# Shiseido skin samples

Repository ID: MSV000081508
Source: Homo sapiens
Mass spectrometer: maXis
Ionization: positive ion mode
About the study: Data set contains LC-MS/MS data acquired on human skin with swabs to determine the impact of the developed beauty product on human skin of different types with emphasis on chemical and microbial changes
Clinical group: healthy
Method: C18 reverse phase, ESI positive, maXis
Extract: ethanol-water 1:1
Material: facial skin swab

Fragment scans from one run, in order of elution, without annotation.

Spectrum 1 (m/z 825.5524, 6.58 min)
195.1540; 9.5 | 241.1095; 9.8 | 260.1328; 9.5 | 275.9666; 11.7 | 283.2675; 10.2 | 805.5929; 10.6 | 821.5068; 17.7 | 822.5344; 17.4 | 823.5117; 17.7 | 825.5570; 100.0

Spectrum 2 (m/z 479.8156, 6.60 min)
103.0808; 5.8 | 175.1373; 8.4 | 189.0420; 9.0 | 221.1145; 5.5 | 227.2001; 100.0 | 228.2077; 14.9 | 239.1388; 6.1 | 255.2336; 12.7 | 269.1309; 6.3 | 463.1593; 7.1

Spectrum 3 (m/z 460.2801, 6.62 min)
183.1737; 14.9 | 227.1988; 46.1 | 245.0819; 10.0 | 326.8656; 11.7 | 413.1978; 16.3 | 457.2795; 18.9 | 457.3134; 38.1 | 457.3410; 25.1 | 458.3156; 100.0 | 460.2820; 39.5

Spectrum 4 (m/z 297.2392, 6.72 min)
109.1027; 27.9 | 124.0866; 22.8 | 155.1389; 20.4 | 186.0538; 25.5 | 234.8978; 21.3 | 248.8730; 23.7 | 263.2327; 46.9 | 277.0637; 40.8 | 277.2127; 42.0 | 297.2426; 100.0

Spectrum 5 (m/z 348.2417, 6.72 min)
107.0962; 23.8 | 227.2039; 44.8 | 238.2224; 30.6 | 293.1763; 35.5 | 311.2550; 53.2 | 329.2108; 26.2 | 335.0586; 36.0 | 335.1357; 32.1 | 338.8878; 28.9 | 348.2400; 100.0

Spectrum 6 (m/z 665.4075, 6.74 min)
177.1168; 13.0 | 255.2313; 12.6 | 339.2554; 38.2 | 340.2575; 11.5 | 351.2523; 100.0 | 352.2541; 27.9 | 653.6293; 10.8 | 662.8578; 10.9 | 663.4711; 20.8 | 665.4083; 58.8

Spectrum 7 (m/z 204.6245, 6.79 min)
96.0894; 17.9 | 97.0986; 22.7 | 111.0830; 23.5 | 112.0270; 37.6 | 131.0005; 31.1 | 149.0087; 26.5 | 158.0470; 20.6 | 167.0238; 100.0 | 193.1186; 81.5 | 194.1314; 23.1

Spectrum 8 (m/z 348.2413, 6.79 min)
112.0291; 54.6 | 133.0884; 28.2 | 219.2142; 28.2 | 223.0449; 27.4 | 237.2211; 32.9 | 311.1925; 69.1 | 328.2499; 31.9 | 329.2083; 27.7 | 329.2706; 43.7 | 348.2419; 100.0

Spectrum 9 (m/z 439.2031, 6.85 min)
253.1863; 11.3 | 269.1770; 11.1 | 271.1916; 19.6 | 289.2034; 19.8 | 315.2302; 14.2 | 359.2505; 26.8 | 377.2557; 13.4 | 421.1934; 49.1 | 422.1980; 11.5 | 439.2027; 100.0

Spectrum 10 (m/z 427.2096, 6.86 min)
142.9394; 7.3 | 145.0125; 5.3 | 147.1162; 4.7 | 189.0441; 5.6 | 264.2485; 5.2 | 290.8990; 5.4 | 317.2074; 4.4 | 324.2239; 5.4 | 348.2570; 4.9 | 427.2102; 100.0

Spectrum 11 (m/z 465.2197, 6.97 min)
269.1820; 11.5 | 271.1946; 15.1 | 307.2168; 9.2 | 351.2394; 5.5 | 359.2460; 16.0 | 369.3000; 23.2 | 385.2621; 11.5 | 403.2740; 25.9 | 449.2642; 8.5 | 465.2180; 100.0

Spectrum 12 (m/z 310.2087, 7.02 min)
119.0508; 6.5 | 202.1281; 7.7 | 209.1333; 5.4 | 237.1548; 4.9 | 238.1503; 17.8 | 257.8754; 5.1 | 274.1774; 30.4 | 300.9106; 5.2 | 304.1586; 5.6 | 310.2082; 100.0

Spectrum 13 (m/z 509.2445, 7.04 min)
271.1966; 12.6 | 289.2030; 10.9 | 290.2112; 5.1 | 305.1986; 3.8 | 359.2421; 4.2 | 403.2746; 6.7 | 427.2749; 3.7 | 429.2862; 16.6 | 447.3009; 22.1 | 509.2470; 100.0

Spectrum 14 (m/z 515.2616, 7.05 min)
228.8554; 2.7 | 319.2325; 3.8 | 435.3087; 4.5 | 435.3685; 25.6 | 436.3734; 7.1 | 445.9317; 2.9 | 449.3285; 3.1 | 451.3102; 3.2 | 513.2338; 3.3 | 515.2622; 100.0

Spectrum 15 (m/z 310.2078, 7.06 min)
182.1063; 4.0 | 183.0514; 3.7 | 201.0837; 5.1 | 201.1106; 3.3 | 237.1086; 5.0 | 237.1423; 5.6 | 274.1779; 17.6 | 274.6999; 3.4 | 275.1824; 3.9 | 310.2085; 100.0

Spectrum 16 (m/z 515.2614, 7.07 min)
133.0846; 3.0 | 197.0877; 2.1 | 197.2245; 2.7 | 377.2625; 2.3 | 395.3127; 3.7 | 435.3671; 29.0 | 436.3738; 7.6 | 513.2294; 2.2 | 513.3640; 2.6 | 515.2625; 100.0

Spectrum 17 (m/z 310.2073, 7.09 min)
193.1091; 5.1 | 205.0753; 4.0 | 216.0636; 3.4 | 229.1473; 5.7 | 237.1007; 3.9 | 237.1421; 3.2 | 274.1770; 16.3 | 275.1151; 3.1 | 278.1387; 3.2 | 310.2080; 100.0

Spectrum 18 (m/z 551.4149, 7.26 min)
281.2515; 3.4 | 283.2640; 100.0 | 284.2631; 21.4 | 295.2618; 4.8 | 526.2896; 4.2 | 551.4153; 7.9

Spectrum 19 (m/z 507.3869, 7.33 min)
101.0596; 9.9 | 283.2631; 100.0 | 284.2726; 27.2 | 308.2026; 9.2 | 357.2951; 7.6 | 450.2701; 18.8 | 451.2709; 9.1 | 451.4862; 10.3 | 504.3944; 7.6 | 507.3845; 19.2

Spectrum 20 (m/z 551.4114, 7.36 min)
133.0832; 17.8 | 239.0878; 19.7 | 283.2604; 100.0 | 284.2594; 30.7 | 358.0531; 17.6 | 376.7802; 18.1 | 381.1870; 19.3 | 410.9336; 19.9 | 538.3391; 25.3 | 548.3536; 58.9

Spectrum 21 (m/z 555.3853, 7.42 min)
189.0208; 2.0 | 256.9656; 1.6 | 297.3182; 1.7 | 301.2640; 1.8 | 484.7604; 1.6 | 499.2351; 1.8 | 523.8504; 1.7 | 529.9976; 1.6 | 539.4154; 2.3 | 555.3876; 100.0

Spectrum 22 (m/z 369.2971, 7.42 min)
95.0540; 5.5 | 223.0469; 5.3 | 266.9599; 5.0 | 272.9047; 5.0 | 283.2920; 5.8 | 340.1762; 6.6 | 345.1797; 6.6 | 347.0109; 5.5 | 367.2801; 100.0 | 369.2939; 53.2

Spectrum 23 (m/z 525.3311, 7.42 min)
147.1001; 29.4 | 259.0808; 28.2 | 277.0851; 28.2 | 283.2650; 64.1 | 284.2666; 42.1 | 313.7870; 28.8 | 339.8723; 32.6 | 355.0569; 27.6 | 357.2290; 27.3 | 525.3342; 100.0

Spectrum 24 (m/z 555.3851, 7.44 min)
133.0853; 2.4 | 135.0939; 2.0 | 199.0654; 2.0 | 352.0658; 1.8 | 352.8643; 1.9 | 357.2154; 1.8 | 436.3752; 2.5 | 553.3950; 1.8 | 553.8220; 2.2 | 555.3865; 100.0

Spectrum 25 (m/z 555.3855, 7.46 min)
256.2312; 4.5 | 309.2765; 14.3 | 324.3364; 5.3 | 327.2245; 4.7 | 456.8871; 4.9 | 519.7832; 4.5 | 522.0097; 4.0 | 525.2812; 4.2 | 553.3466; 5.7 | 555.3872; 100.0

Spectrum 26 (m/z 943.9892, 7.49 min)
89.0525; 7.7 | 512.1947; 8.0 | 513.0389; 7.1 | 687.7664; 8.9 | 701.3680; 7.8 | 789.4327; 7.1 | 924.4356; 7.4 | 940.6193; 11.3 | 941.6138; 7.6 | 943.9933; 100.0

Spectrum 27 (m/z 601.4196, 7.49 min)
103.0747; 15.3 | 117.0910; 32.8 | 175.1326; 42.5 | 233.1700; 28.5 | 292.2228; 17.2 | 309.2782; 22.9 | 593.3819; 13.8 | 598.3592; 14.5 | 599.4129; 100.0 | 601.4271; 14.6

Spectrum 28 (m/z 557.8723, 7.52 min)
87.0437; 33.0 | 117.0914; 33.0 | 203.1357; 18.2 | 204.1293; 20.1 | 261.1676; 18.4 | 309.2758; 51.2 | 370.2448; 18.6 | 371.2341; 19.0 | 502.2027; 19.7 | 555.3911; 100.0

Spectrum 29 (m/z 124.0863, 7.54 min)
123.0901; 12.3 | 124.0874; 100.0 | 124.2152; 1.6 | 124.2568; 1.8 | 124.4853; 1.1

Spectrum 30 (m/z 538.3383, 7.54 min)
117.0937; 38.4 | 133.0921; 36.2 | 297.2736; 46.1 | 309.2764; 100.0 | 311.2983; 31.9 | 312.2932; 34.1 | 333.7768; 32.8 | 457.3430; 31.0 | 507.1757; 34.1 | 538.3368; 85.4

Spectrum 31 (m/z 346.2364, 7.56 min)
187.1415; 5.1 | 201.0540; 5.2 | 209.1299; 9.4 | 237.1018; 5.1 | 259.1218; 10.7 | 269.2481; 21.0 | 274.1776; 6.7 | 283.2468; 5.0 | 310.2081; 19.7 | 346.2381; 100.0

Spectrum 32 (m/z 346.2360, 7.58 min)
209.1321; 23.2 | 230.9021; 8.6 | 257.1092; 9.6 | 264.0576; 8.6 | 265.1711; 11.7 | 269.2504; 25.0 | 293.1371; 10.3 | 310.2059; 38.5 | 337.1073; 12.4 | 346.2321; 100.0

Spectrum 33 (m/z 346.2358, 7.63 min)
269.2403; 17.2 | 270.2516; 10.9 | 271.1742; 8.5 | 271.2523; 12.7 | 274.1811; 19.3 | 301.1991; 8.8 | 305.1604; 10.4 | 310.2080; 20.9 | 320.1516; 9.1 | 346.2357; 100.0

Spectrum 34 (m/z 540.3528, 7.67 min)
89.0542; 6.4 | 178.9062; 6.3 | 276.1628; 6.4 | 277.0943; 6.4 | 283.2628; 9.4 | 371.2363; 6.9 | 417.2433; 10.7 | 515.8411; 6.3 | 537.3516; 11.5 | 540.3594; 100.0

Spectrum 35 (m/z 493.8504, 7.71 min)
89.0631; 100.0 | 144.0764; 81.4 | 155.1798; 86.2 | 210.1191; 61.1 | 271.0857; 59.9 | 285.2665; 68.3 | 350.1612; 57.5 | 373.2086; 68.8 | 373.7272; 85.0 | 375.1974; 59.9

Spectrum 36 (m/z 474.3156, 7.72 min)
89.0607; 11.2 | 133.0857; 8.9 | 165.0938; 4.3 | 210.1202; 4.5 | 225.2557; 7.3 | 283.1777; 5.5 | 352.2008; 5.6 | 439.3555; 4.2 | 472.3456; 5.0 | 474.3184; 100.0

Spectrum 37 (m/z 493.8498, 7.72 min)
89.0591; 100.0 | 163.0733; 57.3 | 199.0244; 72.0 | 233.1841; 69.9 | 281.2396; 79.0 | 283.2611; 53.1 | 373.7148; 58.7 | 379.1606; 57.3 | 436.2295; 72.7 | 481.2623; 81.8

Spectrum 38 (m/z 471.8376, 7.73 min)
85.0983; 59.9 | 137.1074; 58.1 | 199.0877; 66.5 | 210.1057; 57.5 | 234.0778; 78.5 | 289.1760; 89.2 | 302.1091; 61.6 | 344.7385; 77.2 | 351.2022; 100.0 | 414.3449; 73.0

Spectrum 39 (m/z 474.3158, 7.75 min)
81.0305; 33.7 | 177.1174; 34.0 | 232.1285; 30.5 | 237.0215; 28.8 | 307.1019; 37.5 | 329.2508; 34.7 | 440.3498; 29.8 | 463.3183; 29.5 | 471.8131; 39.6 | 474.3194; 100.0

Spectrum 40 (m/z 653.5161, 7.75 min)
129.0896; 24.6 | 131.1071; 45.3 | 149.1152; 28.7 | 203.1636; 100.0 | 221.1768; 28.0 | 275.2200; 51.5 | 309.2817; 29.7 | 347.2819; 51.9 | 650.4131; 25.5 | 653.5142; 39.0

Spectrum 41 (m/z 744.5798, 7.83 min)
118.9780; 8.1 | 133.0879; 8.6 | 133.1140; 8.3 | 481.2949; 7.6 | 601.4241; 8.2 | 606.3126; 8.8 | 679.4752; 7.9 | 728.5610; 14.1 | 741.4896; 8.8 | 744.5794; 100.0

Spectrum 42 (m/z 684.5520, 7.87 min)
145.1216; 57.8 | 217.1632; 14.2 | 217.1919; 17.2 | 289.2404; 28.7 | 311.2942; 60.3 | 312.3020; 22.7 | 667.4983; 74.2 | 667.5372; 88.8 | 668.5338; 15.0 | 684.5554; 100.0

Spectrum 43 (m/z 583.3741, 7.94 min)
113.0610; 46.3 | 133.0957; 55.4 | 311.2988; 41.8 | 340.8885; 44.1 | 341.8632; 40.7 | 498.8062; 45.2 | 530.3636; 41.8 | 559.3616; 47.5 | 580.3652; 48.6 | 583.3776; 100.0

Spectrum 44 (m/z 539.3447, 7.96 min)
170.9983; 20.4 | 177.1183; 19.2 | 178.0134; 19.6 | 311.2917; 46.3 | 335.0159; 19.2 | 395.7335; 18.0 | 507.3666; 18.6 | 528.3544; 17.4 | 537.5302; 17.6 | 539.3451; 100.0

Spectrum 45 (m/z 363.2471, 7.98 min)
225.1038; 10.7 | 251.1281; 32.6 | 295.1450; 7.9 | 317.2909; 10.8 | 320.9510; 4.0 | 335.1057; 6.4 | 338.1156; 16.0 | 347.3134; 8.4 | 360.8185; 1.3 | 363.2465; 100.0

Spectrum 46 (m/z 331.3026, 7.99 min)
75.0245; 17.9 | 128.9552; 17.9 | 149.0943; 8.0 | 165.1034; 26.9 | 200.8595; 13.9 | 284.8074; 12.4 | 313.3026; 17.2 | 329.1533; 15.2 | 329.2259; 14.9 | 331.3016; 100.0

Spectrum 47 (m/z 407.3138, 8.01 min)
101.0761; 14.0 | 140.0343; 22.3 | 190.9028; 12.2 | 203.9981; 8.8 | 228.1840; 15.2 | 253.0342; 8.1 | 322.2422; 8.8 | 369.8258; 9.5 | 405.3022; 8.8 | 407.3158; 100.0

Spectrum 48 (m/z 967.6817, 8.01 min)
219.1276; 5.7 | 231.1757; 6.8 | 417.1429; 7.0 | 509.3662; 5.9 | 574.7015; 6.5 | 700.6477; 5.7 | 889.5184; 7.7 | 964.6926; 6.5 | 965.6426; 8.0 | 967.6839; 100.0

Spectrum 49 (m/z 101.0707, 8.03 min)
99.0008; 23.3 | 101.0706; 100.0

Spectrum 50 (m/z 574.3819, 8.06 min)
157.1211; 17.7 | 206.1407; 6.6 | 206.9041; 7.9 | 249.1790; 7.6 | 331.3079; 7.2 | 473.2961; 6.9 | 563.3771; 6.2 | 571.4130; 5.7 | 571.9186; 6.9 | 574.3865; 100.0

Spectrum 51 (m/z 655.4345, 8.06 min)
87.0432; 18.2 | 115.0756; 11.2 | 135.1007; 9.3 | 175.1321; 13.5 | 305.1578; 11.1 | 408.7801; 9.0 | 457.2912; 11.6 | 600.4145; 9.6 | 632.9338; 15.0 | 655.4361; 100.0

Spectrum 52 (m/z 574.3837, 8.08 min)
157.1194; 47.8 | 175.1372; 14.5 | 261.1703; 11.6 | 269.0335; 13.3 | 309.2345; 11.6 | 413.8270; 15.4 | 469.3140; 18.0 | 571.4122; 24.8 | 572.4130; 12.2 | 574.3908; 100.0

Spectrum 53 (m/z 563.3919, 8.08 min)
117.0921; 18.4 | 157.1220; 100.0 | 158.1260; 15.6 | 175.1311; 28.7 | 235.1587; 14.7 | 249.1104; 15.9 | 349.2633; 19.5 | 364.3615; 15.3 | 544.4759; 21.0 | 561.3859; 14.8

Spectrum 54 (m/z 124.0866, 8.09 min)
123.0931; 12.2 | 124.0328; 4.8 | 124.0851; 100.0

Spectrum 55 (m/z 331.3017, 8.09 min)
117.0762; 16.0 | 151.0987; 21.3 | 162.9055; 26.8 | 190.9958; 21.1 | 257.2511; 17.5 | 258.2468; 26.0 | 275.2600; 25.3 | 313.2902; 14.0 | 329.3017; 15.5 | 331.2974; 100.0

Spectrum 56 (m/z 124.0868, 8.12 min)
123.9655; 10.3 | 124.0876; 100.0 | 124.3550; 1.5 | 124.4591; 3.3

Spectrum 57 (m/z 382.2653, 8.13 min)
109.1039; 22.4 | 184.8883; 21.1 | 187.0646; 29.6 | 190.9061; 27.8 | 205.0776; 26.3 | 231.2113; 27.2 | 241.1134; 21.8 | 336.9196; 26.0 | 346.7353; 28.4 | 382.2659; 100.0

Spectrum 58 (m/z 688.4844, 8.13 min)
101.0952; 58.0 | 115.0747; 95.0 | 117.0909; 100.0 | 291.2150; 55.7 | 432.2748; 49.3 | 447.2945; 44.3 | 505.3230; 45.7 | 607.3950; 45.7 | 622.4620; 44.3 | 685.4128; 68.9

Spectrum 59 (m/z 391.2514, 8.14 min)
205.1017; 36.8 | 274.1578; 100.0 | 275.0767; 36.0 | 275.1634; 41.0 | 291.1055; 38.6 | 297.2856; 36.0 | 310.1924; 40.5 | 347.0979; 38.4 | 373.3255; 24.1 | 388.9734; 26.5

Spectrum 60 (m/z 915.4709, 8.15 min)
191.1717; 7.1 | 286.0775; 5.6 | 726.9852; 9.0 | 728.9991; 5.4 | 747.5531; 100.0 | 748.5540; 70.4 | 749.5649; 12.4 | 750.5644; 16.6 | 869.9414; 6.2 | 913.7822; 6.0

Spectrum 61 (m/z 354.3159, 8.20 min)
169.0454; 23.2 | 243.2118; 20.9 | 313.2931; 27.3 | 313.8217; 20.9 | 331.3061; 100.0 | 333.2959; 21.7 | 337.3051; 30.9 | 337.3478; 24.7 | 339.1306; 22.2 | 354.3152; 23.2

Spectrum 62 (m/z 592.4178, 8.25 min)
81.0308; 100.0 | 99.0800; 36.6 | 145.1293; 40.3 | 157.1228; 98.5 | 215.1662; 39.6 | 233.1711; 82.8 | 274.1664; 42.5 | 291.2164; 42.5 | 487.3241; 53.0 | 589.5475; 38.4

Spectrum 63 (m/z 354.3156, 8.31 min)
147.0827; 19.7 | 158.9632; 22.5 | 222.8954; 19.7 | 267.1095; 19.9 | 296.2597; 15.3 | 313.2884; 23.7 | 313.8817; 24.3 | 331.3046; 100.0 | 332.3005; 36.4 | 351.3076; 16.2

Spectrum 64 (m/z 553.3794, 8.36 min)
117.9617; 10.3 | 118.9593; 8.1 | 236.8438; 7.2 | 313.1294; 6.9 | 344.8345; 7.3 | 413.2574; 7.5 | 414.2722; 14.3 | 537.0317; 14.1 | 551.7060; 8.7 | 553.3841; 100.0

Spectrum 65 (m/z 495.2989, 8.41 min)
158.9679; 45.9 | 233.0881; 100.0 | 243.1339; 46.7 | 338.0992; 50.0 | 338.8681; 68.0 | 345.7676; 50.8 | 355.2607; 100.0 | 360.7509; 66.4 | 475.3168; 85.3 | 493.3499; 60.7

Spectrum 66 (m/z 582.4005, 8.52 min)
97.0673; 5.1 | 173.1497; 12.1 | 231.1909; 4.2 | 239.1126; 6.4 | 249.2015; 4.5 | 344.8144; 4.9 | 451.0228; 4.6 | 572.4057; 4.2 | 579.9218; 5.1 | 582.4074; 100.0

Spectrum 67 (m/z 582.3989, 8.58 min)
173.1539; 34.2 | 312.3017; 15.1 | 313.1943; 16.0 | 327.8238; 19.3 | 344.8371; 16.4 | 380.8121; 17.1 | 421.2910; 15.1 | 503.3130; 20.4 | 525.3877; 23.4 | 582.4060; 100.0

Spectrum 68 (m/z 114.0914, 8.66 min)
114.0569; 22.1 | 114.0921; 100.0

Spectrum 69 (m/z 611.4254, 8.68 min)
115.1112; 12.6 | 173.1556; 23.4 | 174.1539; 5.7 | 197.0835; 8.5 | 197.1150; 6.3 | 285.0066; 6.3 | 478.7908; 6.9 | 546.6542; 7.2 | 608.9346; 9.4 | 611.4260; 100.0

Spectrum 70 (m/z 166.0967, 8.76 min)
137.1319; 58.3 | 151.0976; 100.0

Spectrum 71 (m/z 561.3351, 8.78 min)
90.0583; 14.7 | 127.1146; 19.3 | 190.8971; 11.7 | 305.1857; 15.4 | 327.2562; 17.6 | 332.2175; 14.5 | 493.3498; 100.0 | 494.3386; 14.0 | 495.3488; 13.9 | 559.5190; 57.1

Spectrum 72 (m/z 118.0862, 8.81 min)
99.0799; 9.2 | 118.0870; 100.0

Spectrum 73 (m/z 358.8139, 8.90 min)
80.9473; 47.7 | 91.0558; 32.0 | 190.9036; 100.0 | 197.1904; 57.4 | 208.9121; 41.7 | 215.1221; 47.2 | 336.9354; 31.0 | 340.3569; 50.0 | 357.1437; 26.4 | 357.2419; 27.3

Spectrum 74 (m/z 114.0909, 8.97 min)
97.0589; 2.5 | 114.0927; 100.0

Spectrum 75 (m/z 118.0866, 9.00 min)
118.0848; 100.0

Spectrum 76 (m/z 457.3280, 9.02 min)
83.0837; 27.9 | 190.8988; 19.9 | 196.9095; 21.6 | 291.1119; 23.8 | 329.2109; 28.1 | 345.0256; 18.8 | 441.3293; 26.5 | 454.3231; 23.2 | 455.8118; 22.9 | 457.3268; 100.0

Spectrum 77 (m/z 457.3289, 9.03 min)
208.9068; 18.6 | 228.1723; 14.4 | 240.8818; 21.0 | 274.2732; 20.0 | 284.8267; 16.3 | 312.2285; 15.7 | 329.2299; 13.8 | 355.2157; 18.6 | 438.0736; 16.9 | 457.3315; 100.0

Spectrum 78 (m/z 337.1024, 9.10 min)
107.9699; 20.1 | 139.1090; 15.2 | 207.1354; 14.5 | 208.9127; 16.4 | 319.8969; 4.8 | 321.3198; 16.8 | 335.1789; 10.2 | 337.1041; 100.0

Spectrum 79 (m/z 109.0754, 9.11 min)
109.0356; 19.7 | 109.0753; 100.0 | 109.0969; 21.1 | 109.1452; 10.7

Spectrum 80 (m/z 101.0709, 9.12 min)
101.0711; 100.0 | 101.5138; 4.9

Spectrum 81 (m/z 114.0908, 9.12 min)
113.0707; 3.4 | 114.0300; 13.0 | 114.0503; 11.1 | 114.0917; 100.0 | 114.1211; 18.4

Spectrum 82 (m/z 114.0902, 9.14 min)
77.0387; 15.0 | 114.0895; 100.0

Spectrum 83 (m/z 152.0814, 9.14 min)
123.0866; 53.0 | 133.0767; 45.1 | 152.0827; 100.0

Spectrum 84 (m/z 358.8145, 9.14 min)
80.9503; 36.6 | 132.1055; 26.8 | 162.9088; 31.7 | 163.0744; 29.6 | 190.9000; 100.0 | 208.9154; 28.5 | 209.9120; 22.5 | 275.1225; 31.3 | 297.2952; 6.0 | 357.2239; 28.5

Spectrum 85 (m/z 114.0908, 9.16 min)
113.0679; 4.5 | 114.0294; 7.5 | 114.0641; 14.4 | 114.0901; 100.0

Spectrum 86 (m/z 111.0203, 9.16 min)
107.0121; 100.0

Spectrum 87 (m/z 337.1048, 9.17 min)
168.0942; 13.1 | 184.8900; 12.0 | 223.1245; 20.8 | 267.1174; 15.4 | 335.0149; 10.2 | 335.1753; 19.7 | 337.1061; 100.0

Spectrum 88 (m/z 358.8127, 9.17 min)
190.8993; 100.0 | 208.9708; 22.7 | 237.2090; 7.8 | 319.8031; 24.4 | 335.2306; 8.4 | 335.7479; 36.0 | 336.1194; 4.1 | 341.1376; 18.6 | 357.0649; 13.1 | 357.1598; 20.1

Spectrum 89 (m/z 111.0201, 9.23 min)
98.0092; 100.0

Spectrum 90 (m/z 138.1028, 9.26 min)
137.0231; 26.5 | 137.1104; 27.9 | 137.9677; 28.3 | 138.1008; 100.0

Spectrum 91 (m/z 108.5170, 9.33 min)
89.0000; 100.0

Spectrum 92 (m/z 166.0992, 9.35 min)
97.0761; 15.5 | 124.0896; 16.6 | 125.0825; 26.1 | 148.1117; 13.1 | 166.1002; 100.0

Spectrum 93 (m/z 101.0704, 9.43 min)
100.1156; 21.3 | 101.0701; 100.0

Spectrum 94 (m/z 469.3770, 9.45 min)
190.8957; 10.8 | 217.1438; 6.0 | 220.0906; 9.6 | 275.2297; 6.4 | 301.0001; 12.5 | 336.7906; 6.2 | 424.7791; 7.2 | 467.3598; 12.0 | 469.3822; 100.0

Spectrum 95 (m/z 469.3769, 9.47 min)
90.9812; 13.5 | 176.1039; 8.4 | 243.8519; 7.9 | 252.2189; 9.7 | 262.9754; 6.6 | 287.1762; 22.1 | 298.9012; 9.7 | 346.1696; 10.4 | 401.0003; 10.8 | 469.3796; 100.0

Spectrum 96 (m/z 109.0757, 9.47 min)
108.0803; 3.4 | 109.0770; 100.0

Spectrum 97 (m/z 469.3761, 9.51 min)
117.0870; 8.3 | 204.0325; 10.6 | 246.0003; 6.8 | 257.1364; 4.8 | 286.8829; 4.8 | 301.1363; 7.0 | 337.1070; 6.3 | 400.1995; 7.5 | 467.3629; 5.1 | 469.3770; 100.0

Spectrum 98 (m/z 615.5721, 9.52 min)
175.1378; 7.0 | 259.1685; 7.3 | 293.1828; 9.1 | 314.8982; 7.3 | 327.8958; 8.7 | 360.2046; 7.5 | 381.2338; 11.2 | 555.6996; 7.1 | 570.5034; 7.1 | 615.5793; 100.0

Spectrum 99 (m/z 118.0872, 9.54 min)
117.0704; 11.1 | 118.0852; 100.0

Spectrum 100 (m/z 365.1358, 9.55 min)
107.9670; 25.9 | 132.9819; 13.5 | 133.0403; 3.6 | 176.9726; 13.1 | 191.0135; 24.9 | 322.9749; 18.8 | 344.0591; 16.6 | 365.1402; 100.0
